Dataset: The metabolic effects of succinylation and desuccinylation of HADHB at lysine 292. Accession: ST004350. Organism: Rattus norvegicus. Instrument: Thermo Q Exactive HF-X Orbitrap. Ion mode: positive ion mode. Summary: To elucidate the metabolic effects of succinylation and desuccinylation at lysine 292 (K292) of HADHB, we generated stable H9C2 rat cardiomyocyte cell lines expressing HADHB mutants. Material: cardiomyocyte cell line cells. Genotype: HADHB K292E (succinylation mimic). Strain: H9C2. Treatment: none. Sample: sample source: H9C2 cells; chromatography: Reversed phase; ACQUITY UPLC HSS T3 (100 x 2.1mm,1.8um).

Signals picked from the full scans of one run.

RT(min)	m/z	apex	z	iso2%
7.14	146.117	1.0e7	-	-
7.16	630.477	6.6e7	1	8
7.16	674.505	3.7e7	1	11
7.18	586.453	8.1e7	1	7
7.18	542.423	5.7e7	1	6
7.18	591.407	1.4e7	1	6
7.18	547.379	1.3e7	1	5
7.19	498.401	1.7e7	1	-
7.34	732.545	2.7e7	-	-
7.35	688.522	2.8e7	1	-
7.37	644.497	3.6e7	1	9
7.38	600.467	3.6e7	1	8
7.38	605.425	1.1e7	1	9
7.40	512.415	4.5e7	1	5
7.40	556.441	3.9e7	1	7
7.40	561.398	1.3e7	1	6
7.41	468.390	2.6e7	1	6
7.41	517.369	1.7e7	1	6
7.41	473.343	1.6e7	1	5
7.54	746.566	1.4e7	1	11
7.55	702.532	1.7e7	1	9
7.57	658.509	1.7e7	1	9
7.66	124.087	3.4e7	1	-
8.45	124.087	2.0e7	1	-
8.74	104.993	3.0e8	-	-
8.74	199.001	2.8e8	-	-
8.74	782.571	1.7e8	1	8
8.74	118.087	1.3e8	1	-
8.74	105.043	1.2e8	-	-
8.74	200.996	1.1e8	-	-
8.74	146.019	8.3e7	-	-
8.74	808.584	8.0e7	1	-
8.74	140.068	7.1e7	-	-
8.74	780.553	6.7e7	1	-
8.74	756.553	5.2e7	1	-
8.74	120.102	5.2e7	-	-
8.74	810.599	4.4e7	1	16
8.74	755.535	4.1e7	-	-
8.74	806.565	3.2e7	-	-
8.74	804.551	3.0e7	-	-
